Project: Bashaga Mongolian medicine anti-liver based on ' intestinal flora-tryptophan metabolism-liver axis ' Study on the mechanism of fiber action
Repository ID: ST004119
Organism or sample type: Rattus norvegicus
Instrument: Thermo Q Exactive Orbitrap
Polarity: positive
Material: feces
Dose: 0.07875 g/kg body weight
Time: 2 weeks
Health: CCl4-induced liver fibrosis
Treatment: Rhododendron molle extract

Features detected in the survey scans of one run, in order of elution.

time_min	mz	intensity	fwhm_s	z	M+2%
1.79	266.160	1.5e6	11	-	-
1.79	198.087	1.5e6	15	-	-
1.79	246.108	1.4e6	13	-	-
1.79	290.135	1.3e6	11	1	21
1.79	154.050	1.2e6	15	-	-
1.79	202.082	1.2e6	11	-	-
1.79	101.060	1.1e6	9	-	-
1.79	219.098	1.0e6	11	-	-
1.79	129.102	8.0e5	13	-	-
1.79	204.123	7.7e5	11	-	-
1.79	405.186	6.9e5	9	-	-
1.79	184.061	6.6e5	15	-	-
1.79	277.139	5.6e5	17	-	-
1.79	322.150	5.6e5	11	-	-
1.79	231.170	5.5e5	9	-	-
1.79	201.087	5.0e5	13	-	-
1.79	212.103	5.0e5	13	-	-
1.79	280.139	4.9e5	13	-	-
1.79	389.192	4.8e5	9	-	-
1.79	172.097	4.8e5	11	-	-
1.79	187.108	4.3e5	13	-	-
1.79	217.118	4.2e5	11	-	-
1.79	100.076	4.1e5	17	-	-
1.79	232.118	3.8e5	15	-	-
1.79	142.086	3.7e5	15	-	-
1.79	215.103	3.6e5	15	-	-
1.79	245.113	3.6e5	15	-	-
1.79	197.056	3.6e5	9	-	-
1.79	336.155	3.5e5	11	-	-
1.79	171.113	3.5e5	11	-	-
1.79	222.134	3.5e5	13	-	-
1.79	188.103	3.4e5	6	-	-
1.79	242.102	3.3e5	11	-	-
1.79	140.082	3.2e5	9	-	-
1.79	203.139	3.2e5	9	-	-
1.79	255.098	3.2e5	11	-	-
1.79	126.066	3.1e5	9	-	-
1.79	299.135	3.1e5	15	-	-
1.79	285.144	3.0e5	9	-	-
1.79	248.113	3.0e5	24	-	-
1.79	310.150	2.7e5	22	-	-
1.79	266.123	2.6e5	28	-	-
1.79	234.097	2.5e5	28	-	-
1.79	126.092	2.5e5	9	-	-
1.79	201.123	2.4e5	17	-	-
1.79	232.093	2.2e5	13	-	-
1.79	291.119	2.2e5	13	-	-
1.79	241.129	2.2e5	11	-	-
1.79	375.176	1.9e5	9	-	-
1.83	172.977	1.2e6	28	-	-
1.83	100.932	4.2e5	34	-	-
1.83	306.155	3.9e5	11	-	-
1.83	249.108	3.4e5	11	-	-
1.83	229.118	2.8e5	11	-	-
1.83	262.129	2.8e5	11	-	-
1.83	276.155	2.3e5	34	-	-
1.83	288.144	2.2e5	15	-	-
1.83	304.011	2.2e5	15	-	-
1.83	260.124	2.1e5	13	-	-
1.83	345.166	2.0e5	11	-	-
1.83	112.076	2.0e5	11	-	-
1.83	246.134	1.9e5	11	-	-
1.83	202.107	1.8e5	28	-	-
1.83	216.087	1.8e5	13	-	-
1.83	248.149	1.7e5	9	-	-
1.83	318.908	1.6e5	17	-	-
1.86	173.985	2.0e6	17	-	-
1.86	127.980	1.2e6	15	-	-
1.86	104.964	6.3e5	13	-	-
1.86	111.024	5.7e5	15	-	-
1.86	145.990	5.6e5	15	-	-
1.86	146.154	5.2e5	13	-	-
1.86	150.969	3.6e5	13	-	-
1.86	144.982	3.4e5	28	-	-
1.86	121.008	2.5e5	17	-	-
1.86	243.134	2.2e5	17	-	-
1.86	217.068	1.9e5	28	-	-
1.86	114.972	1.7e5	43	-	-
1.86	139.018	1.7e5	15	-	-
1.86	141.983	1.5e5	39	-	-
1.90	116.972	4.7e5	75	-	-
1.90	159.962	2.0e5	30	-	-
1.90	182.029	1.9e5	13	-	-
1.90	162.993	1.6e5	17	-	-
1.93	144.998	2.7e5	20	-	-
1.93	201.976	2.2e5	52	-	-
1.97	143.997	4.0e5	9	-	-
1.97	149.961	3.9e5	22	-	-
1.97	177.980	3.5e5	58	-	-
1.97	168.014	1.9e5	17	-	-
1.97	126.956	1.9e5	26	-	-
1.97	112.956	1.5e5	22	-	-
1.97	105.963	1.5e5	65	-	-
2.01	176.959	7.1e5	41	-	-
2.01	160.970	5.7e5	73	-	-
2.01	158.949	5.0e5	32	-	-
2.01	114.957	4.5e5	65	-	-
2.01	146.997	2.8e5	46	-	-
2.01	169.960	2.1e5	43	-	-
2.01	141.951	1.9e5	50	-	-
2.01	237.908	1.5e5	30	-	-
2.01	203.959	1.5e5	48	-	-
2.04	141.953	5.0e5	43	-	-
2.04	159.962	2.6e5	45	-	-
2.04	113.960	1.6e5	17	-	-
2.11	130.982	1.7e5	28	-	-
2.15	229.975	3.8e5	19	-	-
2.15	117.980	2.7e5	71	-	-
2.15	176.128	2.4e5	11	-	-
2.15	151.018	2.3e5	45	-	-
2.15	142.991	2.2e5	60	-	-
2.15	211.931	2.2e5	24	-	-
2.15	178.960	2.1e5	39	-	-
2.15	159.975	2.1e5	48	-	-
2.15	203.972	1.6e5	48	-	-
2.15	304.891	1.6e5	45	-	-
2.15	113.967	1.5e5	28	-	-
2.15	177.956	1.5e5	46	-	-
2.19	143.959	2.2e6	28	1	39
2.19	158.961	2.1e6	64	-	-
2.19	264.873	2.0e6	41	1	-
2.19	161.970	1.9e6	65	1	39
2.19	118.943	1.5e6	35	1	-
2.19	184.072	1.5e6	13	-	-
2.19	140.962	1.0e6	73	-	-
2.19	287.889	9.6e5	41	-	-
2.19	276.897	9.4e5	45	-	-
2.19	160.973	8.9e5	60	-	-
2.19	246.862	8.0e5	43	-	-
2.19	107.951	7.4e5	73	-	-
2.19	224.927	6.4e5	37	-	-
2.19	136.953	6.2e5	45	-	-
2.19	282.883	6.1e5	41	-	-
2.19	135.946	5.7e5	43	-	-
2.19	106.050	5.7e5	17	-	-
2.19	137.964	5.5e5	71	-	-
2.19	248.901	5.4e5	39	-	-
2.19	247.943	5.2e5	41	-	-
2.19	100.932	4.9e5	45	-	-
2.19	305.899	4.6e5	41	-	-
2.19	143.997	4.2e5	37	-	-
2.19	259.894	4.1e5	63	-	-
2.19	125.961	3.3e5	50	-	-
2.19	186.981	3.3e5	60	-	-
2.19	230.890	3.0e5	41	-	-
2.19	217.975	2.9e5	15	-	-
2.19	295.871	2.9e5	39	-	-
2.19	236.878	2.9e5	43	-	-
2.19	119.951	2.8e5	71	-	-
2.19	253.881	2.7e5	19	-	-
2.19	142.956	2.7e5	73	-	-
2.19	185.985	2.5e5	24	-	-
2.19	262.878	2.4e5	41	-	-
2.19	125.003	2.1e5	35	-	-
2.19	281.876	2.1e5	35	-	-
2.19	116.952	2.1e5	58	-	-
2.19	277.860	2.1e5	52	-	-
2.19	159.976	2.1e5	43	-	-
2.19	171.969	2.0e5	15	-	-
2.19	242.892	1.8e5	39	-	-
2.19	176.985	1.8e5	9	-	-
2.19	218.868	1.7e5	17	-	-
2.19	108.959	1.7e5	56	-	-
2.19	185.949	1.6e5	48	-	-
2.19	193.930	1.6e5	26	-	-
2.19	113.968	1.5e5	35	-	-
2.19	254.889	1.5e5	24	-	-
2.19	153.998	1.5e5	13	-	-
2.22	148.061	8.2e5	17	-	-
2.22	247.985	6.5e5	17	-	-
2.22	141.953	5.5e5	45	-	-
2.22	157.990	5.3e5	17	-	-
2.22	241.884	5.2e5	56	-	-
2.22	130.050	4.7e5	24	-	-
2.22	199.017	3.7e5	15	-	-
2.22	116.966	2.6e5	48	-	-
2.22	187.964	2.3e5	35	-	-
2.22	221.962	2.1e5	45	-	-
2.22	208.118	2.0e5	26	-	-
2.22	170.042	1.8e5	9	-	-
2.22	156.975	1.7e5	86	-	-
2.22	167.463	1.6e5	22	-	-
2.22	113.960	1.6e5	41	-	-
2.22	108.914	1.5e5	20	-	-
2.22	222.134	1.5e5	13	-	-
2.30	172.108	3.2e5	22	-	-
2.30	219.098	2.6e5	13	-	-
2.30	115.980	2.5e5	58	-	-
2.30	139.982	2.1e5	35	-	-
2.30	136.022	2.1e5	52	-	-
2.30	164.092	2.0e5	15	-	-
2.30	109.102	2.0e5	60	-	-
2.30	188.103	1.8e5	11	-	-
2.30	140.082	1.6e5	17	-	-
2.33	218.011	4.3e5	15	-	-
2.33	224.139	3.3e5	22	-	-
2.33	251.021	1.7e5	20	-	-
2.40	162.076	7.8e5	15	-	-
2.40	162.969	7.0e5	35	-	-
2.44	130.086	2.0e6	11	-	-
2.44	220.118	2.0e6	11	-	-
2.44	143.959	1.9e6	32	-	-
2.44	162.113	1.4e6	9	-	-
2.44	144.102	9.0e5	11	-	-
2.44	115.051	8.3e5	11	-	-
2.44	188.092	7.5e5	11	-	-
2.44	206.102	6.1e5	13	-	-
2.44	186.113	5.8e5	11	-	-
2.44	169.990	5.6e5	9	-	-
2.44	173.092	5.1e5	11	-	-
2.44	262.129	4.9e5	11	-	-
2.44	133.061	4.5e5	9	-	-
2.44	159.113	4.2e5	9	-	-
2.44	204.044	4.2e5	13	-	-
2.44	241.975	4.0e5	9	-	-
2.44	204.077	3.9e5	7	-	-
2.44	320.145	3.4e5	11	-	-
2.44	176.972	3.0e5	45	-	-
2.44	233.113	3.0e5	9	-	-
2.44	126.092	2.9e5	11	-	-
2.44	250.129	2.9e5	11	-	-
2.44	203.114	2.7e5	7	-	-
2.44	192.123	2.7e5	11	-	-
2.44	185.092	2.6e5	9	-	-
2.44	301.151	2.2e5	17	-	-
2.44	160.964	2.0e5	78	-	-
2.44	113.060	1.7e5	48	-	-
2.44	231.098	1.5e5	11	-	-
2.48	246.134	2.2e6	15	1	-
2.48	264.144	2.1e6	13	1	-
2.48	189.123	1.8e6	9	-	-
2.48	217.130	1.5e6	9	-	-
2.48	266.160	1.3e6	9	-	-
2.48	146.154	1.3e6	9	-	-
2.48	146.093	1.0e6	9	-	-
2.48	231.170	9.3e5	9	-	-
2.48	217.155	9.1e5	9	-	-
2.48	218.139	8.6e5	9	-	-
2.48	128.071	8.3e5	9	-	-
2.48	154.086	7.9e5	9	-	-
2.48	204.123	7.8e5	11	-	-
2.48	137.059	7.5e5	9	-	-
2.48	123.056	6.6e5	11	-	-
2.48	258.108	6.1e5	9	-	-
2.48	219.134	6.0e5	9	-	-
2.48	234.134	5.8e5	11	-	-
2.48	288.144	5.7e5	9	-	-
2.48	152.071	5.1e5	11	-	-
2.48	248.149	4.7e5	11	-	-
2.48	245.150	4.7e5	7	-	-
2.48	230.114	4.3e5	11	-	-
2.48	160.097	4.3e5	9	-	-
2.48	437.213	4.3e5	9	-	-
2.48	236.149	4.2e5	11	-	-
2.48	195.113	4.1e5	11	-	-
2.48	209.056	4.0e5	7	-	-
2.48	154.050	3.9e5	9	-	-
2.48	158.118	3.9e5	9	-	-
2.48	276.155	3.5e5	11	-	-
2.48	322.150	3.2e5	13	-	-
2.48	210.076	3.2e5	9	-	-
2.48	112.051	3.1e5	11	-	-
2.48	176.092	2.9e5	9	-	-
2.48	232.118	2.9e5	9	-	-
2.48	157.097	2.7e5	9	-	-
2.48	280.139	2.5e5	11	-	-
2.48	336.165	2.4e5	26	-	-
2.48	275.124	2.4e5	13	-	-
2.48	270.133	2.3e5	13	-	-
2.48	150.078	2.3e5	11	-	-
2.48	128.107	2.3e5	17	-	-
2.48	254.125	2.3e5	11	-	-
2.48	174.076	2.2e5	26	-	-
2.48	261.144	2.2e5	7	-	-
2.48	224.114	2.2e5	7	-	-
2.48	337.159	2.1e5	15	-	-
2.48	245.113	2.0e5	9	-	-
2.48	148.097	1.8e5	11	-	-
2.48	229.143	1.8e5	48	-	-
2.48	153.102	1.7e5	9	-	-
2.48	203.103	1.7e5	9	-	-
2.48	147.113	1.6e5	22	-	-
2.48	257.150	1.5e5	9	-	-
2.51	184.965	2.1e6	9	-	-
2.51	238.155	1.7e6	11	1	-
2.51	225.991	1.5e6	11	-	-
2.51	230.970	1.5e6	9	-	-
2.51	202.975	1.4e6	9	-	-
2.51	207.980	5.6e5	11	-	-
2.51	187.003	4.8e5	11	-	-
2.51	253.986	3.0e5	11	-	-
2.51	307.150	3.0e5	15	-	-
2.51	191.024	2.7e5	6	-	-
2.51	263.160	2.6e5	13	-	-
2.51	312.884	2.6e5	11	-	-
2.51	199.020	1.8e5	9	-	-
2.51	125.060	1.7e5	50	-	-
2.51	330.894	1.7e5	9	-	-
2.51	164.034	1.6e5	43	-	-
2.58	154.061	9.0e5	9	-	-
2.58	178.050	1.7e5	28	-	-
2.62	104.053	1.3e6	9	-	-
2.62	168.113	1.2e6	11	-	-
2.62	126.972	8.6e5	114	-	-
2.62	277.139	7.4e5	21	-	-
2.62	244.986	4.8e5	9	-	-
2.62	146.961	4.4e5	43	-	-
2.62	199.975	3.2e5	11	-	-
2.62	145.061	3.0e5	11	-	-
2.62	249.144	2.1e5	11	-	-
2.62	163.940	1.9e5	37	-	-
2.62	324.217	1.7e5	17	-	-
2.62	174.953	1.7e5	22	-	-
2.65	121.040	8.2e5	11	-	-
2.69	139.963	2.4e6	11	-	-
2.69	118.123	3.2e5	9	-	-
2.73	171.149	1.5e6	17	-	-
2.73	703.277	7.1e5	11	-	-
2.73	190.119	3.5e5	13	-	-
2.76	192.160	2.2e6	10	-	-
2.76	230.139	2.1e6	8	-	-
2.76	200.103	2.1e6	8	-	-
2.76	234.134	2.1e6	13	-	-
2.76	272.124	1.9e6	8	-	-
2.76	188.092	1.8e6	15	-	-
2.76	170.081	1.7e6	17	-	-
2.76	168.066	1.6e6	13	-	-
2.76	247.129	1.5e6	15	-	-
2.76	146.118	1.4e6	8	-	-
2.76	502.177	1.3e6	8	-	-
2.76	329.171	1.3e6	10	-	-
2.76	248.124	1.2e6	8	-	-
2.76	154.025	1.2e6	8	-	-
2.76	204.087	1.2e6	13	-	-
2.76	203.139	1.2e6	13	-	-
2.76	297.145	1.1e6	15	-	-
2.76	218.085	1.1e6	8	-	-
2.76	126.092	1.1e6	10	-	-
2.76	274.103	1.1e6	17	-	-
2.76	244.118	1.1e6	13	-	-
2.76	188.128	1.1e6	19	-	-
2.76	245.186	1.1e6	6	-	-
2.76	286.129	1.1e6	8	-	-
2.76	190.107	1.1e6	10	-	-
2.76	138.043	1.1e6	10	-	-
2.76	248.149	1.0e6	15	-	-
2.76	215.103	1.0e6	15	-	-
2.76	278.125	1.0e6	8	-	-
2.76	243.134	1.0e6	23	-	-
2.76	304.150	9.9e5	13	-	-
2.76	271.140	9.8e5	13	-	-
2.76	283.129	9.7e5	19	-	-
2.76	289.140	9.6e5	13	-	-
2.76	363.140	9.6e5	6	-	-
2.76	144.102	9.6e5	13	-	-
2.76	199.108	9.0e5	19	-	-
2.76	112.051	8.8e5	10	-	-
2.76	171.113	8.5e5	10	-	-
2.76	187.108	8.4e5	15	-	-
2.76	174.113	8.0e5	10	-	-
2.76	181.097	7.8e5	10	-	-
2.76	231.134	7.6e5	15	-	-
2.76	236.113	7.6e5	8	-	-
2.76	150.078	7.3e5	15	-	-
2.76	275.160	7.0e5	10	-	-
2.76	214.144	6.9e5	10	-	-
2.76	114.055	6.9e5	10	-	-
2.76	200.128	6.9e5	13	-	-
2.76	102.128	6.8e5	6	-	-
2.76	303.119	6.8e5	10	-	-
2.76	158.118	6.7e5	13	-	-
2.76	152.071	6.4e5	15	-	-
2.76	266.089	6.1e5	8	-	-
2.76	275.124	6.0e5	15	-	-
2.76	268.129	5.8e5	19	-	-
2.76	371.182	5.7e5	13	-	-
2.76	218.114	5.6e5	8	-	-
2.76	172.097	5.5e5	27	-	-
2.76	234.098	5.2e5	13	-	-
2.76	245.113	5.1e5	8	-	-
2.76	305.134	5.0e5	19	-	-
2.76	320.145	4.8e5	8	-	-
2.76	247.165	4.8e5	8	-	-
2.76	276.156	4.5e5	10	-	-
2.76	316.151	4.4e5	8	-	-
2.76	186.956	4.1e5	25	-	-
2.76	224.139	4.0e5	17	-	-
2.76	197.092	4.0e5	19	-	-
2.76	204.124	3.9e5	25	-	-
2.76	280.176	3.9e5	8	-	-
2.76	333.166	3.9e5	8	-	-
2.76	167.070	3.6e5	13	-	-
2.76	167.082	3.4e5	32	-	-
2.76	306.145	3.4e5	19	-	-
2.76	228.087	3.3e5	17	-	-
2.76	213.087	3.2e5	21	-	-
2.76	361.172	3.2e5	8	-	-
2.76	123.056	2.9e5	6	-	-
2.76	319.150	2.4e5	6	-	-
2.80	119.049	2.3e6	8	-	-
